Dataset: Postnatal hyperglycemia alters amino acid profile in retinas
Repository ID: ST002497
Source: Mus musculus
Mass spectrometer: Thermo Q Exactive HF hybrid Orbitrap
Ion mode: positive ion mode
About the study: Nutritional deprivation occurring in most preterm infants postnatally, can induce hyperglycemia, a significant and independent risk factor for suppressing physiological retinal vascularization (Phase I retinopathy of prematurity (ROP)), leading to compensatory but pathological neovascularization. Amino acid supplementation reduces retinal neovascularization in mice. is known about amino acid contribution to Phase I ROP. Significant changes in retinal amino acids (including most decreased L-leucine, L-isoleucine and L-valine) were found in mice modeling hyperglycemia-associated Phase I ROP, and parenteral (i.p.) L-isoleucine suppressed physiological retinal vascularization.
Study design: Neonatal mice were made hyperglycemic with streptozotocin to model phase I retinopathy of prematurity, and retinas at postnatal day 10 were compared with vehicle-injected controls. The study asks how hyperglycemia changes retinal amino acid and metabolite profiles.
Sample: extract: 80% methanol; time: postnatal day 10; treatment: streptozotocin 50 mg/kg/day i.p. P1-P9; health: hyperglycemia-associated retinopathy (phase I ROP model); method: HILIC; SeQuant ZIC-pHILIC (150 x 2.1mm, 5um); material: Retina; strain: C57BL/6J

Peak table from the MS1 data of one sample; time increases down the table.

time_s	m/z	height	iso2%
639	252.107	9.2e4	-
639	234.097	8.6e4	-
639	236.112	8.1e4	-
639	220.129	8.1e4	-
639	131.967	7.0e4	-
639	273.107	5.8e4	-
639	240.107	5.0e4	-
639	250.110	4.9e4	-
639	334.117	4.7e4	-
639	220.092	4.7e4	-
639	173.092	4.4e4	-
639	217.068	4.4e4	-
639	572.097	4.0e4	-
639	122.027	3.7e4	-
640	198.097	4.2e5	-
640	426.047	4.0e5	-
640	146.081	8.6e4	-
640	383.115	7.9e4	-
642	170.057	5.0e5	-
642	136.062	5.0e5	-
642	233.113	4.6e5	-
642	768.123	2.3e5	-
642	349.067	2.0e5	-
642	288.086	1.4e5	-
642	87.079	8.3e4	-
642	384.564	7.3e4	-
642	364.269	7.3e4	-
642	187.126	5.9e4	-
642	419.315	5.8e4	-
643	695.133	4.9e5	-
643	276.191	4.7e5	-
643	133.069	3.7e5	-
643	311.123	3.3e5	-
643	717.116	2.1e5	-
643	107.066	1.7e5	-
643	156.112	1.0e5	-
643	84.045	9.9e4	-
643	219.133	9.8e4	-
643	78.068	5.8e4	-
645	120.042	2.3e5	-
647	104.107	4.3e5	-
647	605.173	3.2e5	-
647	252.144	2.4e5	-
647	184.073	2.2e5	-
647	362.083	1.8e5	-
648	343.164	2.5e5	-
650	258.035	5.1e5	-
650	284.106	3.2e5	-
650	515.212	2.8e5	-
651	258.186	3.1e5	-
651	100.531	1.5e5	-
654	132.182	4.2e5	-
654	132.177	3.3e5	-
654	461.616	2.6e5	-
654	115.070	1.8e5	-
655	651.318	3.6e5	-
655	186.934	2.8e5	-
655	628.314	2.6e5	-
655	279.250	2.6e5	-
655	115.404	2.1e5	-
655	100.529	1.8e5	-
657	133.046	3.2e5	-
657	416.197	2.1e5	-
657	88.356	2.1e5	-
658	132.116	5.1e5	-
658	132.036	5.1e5	-
658	520.248	4.7e5	-
658	656.353	3.9e5	-
658	353.425	3.0e5	-
658	226.192	1.9e5	-
658	69.812	1.6e5	-
660	115.050	5.0e5	-
660	285.127	4.3e5	-
660	394.215	3.4e5	-
660	904.777	3.0e5	-
660	287.145	2.3e5	-
660	226.190	2.0e5	-
660	87.056	1.6e5	-
660	78.266	1.4e5	-
661	72.056	4.0e5	-
661	136.048	3.2e5	-
661	279.248	2.9e5	-
661	90.071	2.4e5	-
663	263.070	4.6e5	-
663	132.121	3.9e5	-
663	461.619	2.7e5	-
664	519.230	2.9e5	-
666	90.071	2.9e5	-
666	361.165	2.4e5	-
666	226.195	1.6e5	-
667	132.113	3.4e5	-
667	353.428	1.9e5	-
667	186.935	1.5e5	-
667	100.530	8.8e4	-
668	94.063	4.8e5	-
668	102.128	2.4e5	-
668	257.091	2.2e5	-
670	131.661	4.1e5	-
670	279.250	2.2e5	-
670	113.108	2.1e5	-
670	78.267	1.1e5	-
671	90.092	3.7e5	-
671	465.099	2.0e5	-
673	427.068	3.2e5	-
673	507.120	2.3e5	-
674	552.082	3.1e5	-
674	174.087	3.0e5	-
676	125.920	1.4e5	-
676	233.076	1.3e5	-
676	95.061	1.0e5	-
677	125.945	4.8e5	-
677	126.099	3.9e5	-
677	398.033	3.1e5	-
677	156.041	2.3e5	-
677	157.073	2.1e5	-
677	111.026	1.7e5	-
677	118.079	1.6e5	-
677	469.075	1.3e5	-
677	394.076	1.2e5	-
677	808.148	1.1e5	-
677	108.056	8.2e4	-
679	252.035	4.9e5	-
679	768.121	3.6e5	-
679	523.047	2.8e5	-
679	395.073	2.6e5	-
679	295.026	1.8e5	-
679	737.096	1.7e5	-
679	147.571	1.6e5	-
679	143.018	1.5e5	-
679	645.102	1.5e5	-
679	307.993	1.1e5	-
679	594.090	1.1e5	-
679	133.841	1.0e5	-
681	84.058	3.8e5	-
681	110.048	3.7e5	-
681	251.107	3.7e5	-
681	876.110	3.5e5	-
681	893.136	2.7e5	-
681	860.114	2.5e5	-
681	219.097	2.2e5	-
681	127.992	1.5e5	-
681	167.087	1.4e5	-
681	128.044	1.4e5	-
681	187.038	1.1e5	-
681	115.403	1.0e5	-
681	454.094	1.0e5	-
681	233.059	8.9e4	-
683	129.969	2.9e5	-
683	110.048	2.7e5	-
683	147.205	2.3e5	-
683	146.061	1.7e5	-
683	126.124	1.4e5	-
683	143.079	1.3e5	-
683	171.116	1.2e5	-
683	878.105	1.2e5	-
683	308.189	8.0e4	-
683	304.161	7.1e4	-
685	169.044	4.3e5	-
685	168.052	4.2e5	-
685	897.164	3.6e5	-
685	506.125	3.5e5	-
685	250.965	3.1e5	-
685	251.109	3.1e5	-
685	683.135	3.0e5	-
685	129.021	2.9e5	-
685	367.149	2.5e5	-
685	110.007	2.4e5	-
685	631.140	1.9e5	-
685	125.071	1.8e5	-
685	663.118	1.7e5	-
685	179.048	1.7e5	-
685	668.189	1.4e5	-
685	162.112	1.2e5	-
685	107.061	9.9e4	-
685	101.053	6.9e4	-
687	543.175	3.1e5	-
687	146.584	2.1e5	-
687	147.571	2.1e5	-
687	144.046	1.5e5	-
687	558.120	1.4e5	-
687	435.147	5.8e4	-
688	152.037	1.1e5	-
688	397.094	9.9e4	-
688	425.044	7.8e4	-
690	191.066	3.1e5	-
690	130.103	2.5e5	-
690	85.042	1.8e5	-
690	684.173	1.3e5	-
690	74.061	8.8e4	-
691	84.059	4.7e5	-
691	169.058	3.4e5	-
691	538.103	2.3e5	-
691	358.163	2.2e5	-
691	648.118	2.0e5	-
691	252.035	1.7e5	-
691	102.075	1.6e5	-
691	146.587	1.6e5	-
691	147.568	1.5e5	-
693	130.130	3.1e5	-
693	216.063	2.5e5	-
693	272.079	1.0e5	-
694	434.143	4.4e5	-
694	104.090	3.2e5	-
695	270.064	4.0e5	-
695	384.115	2.5e5	-
695	309.128	2.1e5	-
695	398.089	2.0e5	-
695	156.042	1.6e5	-
695	258.075	1.4e5	-
695	685.156	1.1e5	-
695	131.081	8.7e4	-
695	88.113	6.0e4	-
697	131.034	2.2e5	-
697	85.029	2.2e5	-
697	361.182	1.9e5	-
697	545.142	1.5e5	-
697	420.127	1.3e5	-
697	184.253	1.1e5	-
697	560.142	1.1e5	-
697	130.097	7.3e4	-
698	149.057	4.0e5	-
698	171.149	2.5e5	-
698	87.056	2.1e5	-
698	229.085	2.0e5	-
698	305.101	1.7e5	-
698	168.032	1.6e5	-
698	434.102	1.4e5	-
698	177.100	1.3e5	-
698	310.258	8.9e4	-
700	148.158	1.9e5	-
700	136.063	1.5e5	-
700	310.056	1.2e5	-
700	84.064	8.5e4	-
700	111.056	7.6e4	-
702	183.938	5.0e5	-
702	391.137	3.2e5	-
702	183.893	3.1e5	-
702	315.142	2.9e5	-
702	339.108	2.6e5	-
702	264.047	1.9e5	-
702	148.125	1.6e5	-
702	78.267	7.7e4	-
702	736.301	7.3e4	-
703	185.121	4.0e5	-
703	183.384	2.7e5	-
703	184.766	2.5e5	-
703	183.900	2.1e5	-
703	359.168	1.9e5	-
703	367.264	1.8e5	-
703	331.126	1.8e5	-
703	183.906	1.4e5	-
703	353.424	1.2e5	-
703	129.074	1.2e5	-
703	279.251	1.2e5	-
705	104.013	4.8e5	-
705	86.075	4.7e5	-
705	104.128	4.6e5	-
705	166.026	3.3e5	-
705	331.069	2.8e5	-
705	183.771	1.7e5	-
705	367.269	1.6e5	-
705	492.154	1.4e5	-
705	87.000	9.0e4	-
705	86.017	9.0e4	-
705	69.812	6.1e4	-
705	104.363	6.0e4	-
706	156.042	2.5e5	-
706	359.121	1.6e5	-
706	88.356	9.8e4	-
706	115.404	8.8e4	-
708	127.087	2.2e5	-
708	120.102	2.0e5	-
708	353.108	1.7e5	-
708	345.105	1.1e5	-
708	103.778	9.5e4	-
708	100.529	9.4e4	-
709	389.121	4.5e5	-
709	82.066	4.5e5	-
709	118.086	3.5e5	-
709	381.103	1.7e5	-
709	892.280	1.3e5	-
709	103.780	7.3e4	-
711	186.079	4.9e5	-
711	68.050	4.5e5	-
711	287.136	4.3e5	-
711	351.109	2.5e5	-
711	79.042	1.6e5	-
711	183.389	1.6e5	-
711	222.805	1.5e5	-
711	87.058	1.5e5	-
711	184.761	1.5e5	-
711	860.580	1.3e5	-
711	514.135	1.2e5	-
711	226.192	1.2e5	-
711	133.841	8.3e4	-
712	104.129	3.2e5	-
712	183.384	1.7e5	-
712	134.016	1.7e5	-
712	106.078	1.5e5	-
712	297.588	1.5e5	-
712	184.240	1.1e5	-
712	184.013	7.3e4	-
714	87.059	4.7e5	-
714	315.158	4.3e5	-
714	410.179	3.9e5	-
714	134.072	2.7e5	-
714	395.161	2.6e5	-
714	249.053	1.6e5	-
714	339.092	1.6e5	-
714	285.119	1.1e5	-
714	125.071	7.6e4	-
715	76.052	2.6e5	-
715	86.046	2.6e5	-
715	87.030	2.5e5	-
715	301.127	1.8e5	-
715	449.189	1.6e5	-
715	157.061	1.4e5	-
715	201.054	1.0e5	-
715	421.111	9.8e4	-
715	152.082	7.0e4	-
717	74.024	4.9e5	-
717	157.080	3.3e5	-
717	102.128	2.7e5	-
717	175.071	2.0e5	-
717	259.059	1.8e5	-
717	356.086	1.3e5	-
717	95.061	1.1e5	-
717	190.047	1.1e5	-
717	147.108	7.9e4	-
717	135.042	6.5e4	-
717	340.027	6.0e4	-
717	227.176	5.7e4	-
717	100.076	5.2e4	-
719	116.034	4.5e5	-
719	195.002	2.3e5	-
719	263.050	2.2e5	-
719	98.060	2.0e5	-
719	611.102	1.0e5	-
719	184.247	6.9e4	-
719	249.095	4.9e4	-
720	310.113	5.0e5	-
720	306.058	4.9e5	-
720	140.011	3.0e5	-
720	248.112	2.9e5	-
720	248.052	2.6e5	-
720	163.071	2.2e5	-
720	271.103	1.7e5	-
720	118.038	1.5e5	-
720	364.063	1.4e5	-
720	450.018	1.2e5	-
720	228.111	1.1e5	-
720	114.061	1.0e5	-
720	210.087	1.0e5	-
720	132.049	9.9e4	-
720	325.119	8.9e4	-
720	267.082	8.6e4	-
720	156.026	8.6e4	-
720	253.008	8.3e4	-
720	230.095	7.8e4	-
720	323.145	7.0e4	-
720	388.076	6.9e4	-
720	292.102	6.7e4	-
720	595.722	5.6e4	-
720	643.986	5.0e4	-
720	301.186	4.9e4	-
720	116.011	4.9e4	-
720	181.109	4.3e4	-
720	101.035	4.3e4	-
722	79.044	2.5e5	-
722	375.198	1.2e5	-
722	231.026	9.3e4	-
722	172.071	8.0e4	-
722	111.056	6.8e4	-
722	76.016	4.0e4	-
722	186.934	3.9e4	-
722	178.009	3.9e4	-
723	92.047	7.8e4	-
723	410.058	4.3e4	-
723	335.063	3.8e4	-
725	76.028	3.0e5	-
725	106.030	2.8e5	-
725	76.052	2.7e5	-
725	431.119	2.1e5	-
725	106.070	2.0e5	-
725	184.209	1.4e5	-
725	278.063	1.1e5	-
725	119.058	1.0e5	-
725	157.074	9.6e4	-
725	643.092	8.9e4	-
725	336.068	8.3e4	-
725	328.124	8.2e4	-
725	194.084	7.9e4	-
725	458.080	6.7e4	-
725	101.071	6.3e4	-
725	306.093	6.1e4	-
725	329.148	5.4e4	-
725	231.064	4.9e4	-
725	130.061	4.6e4	-
725	268.127	4.5e4	-
725	100.051	4.3e4	-
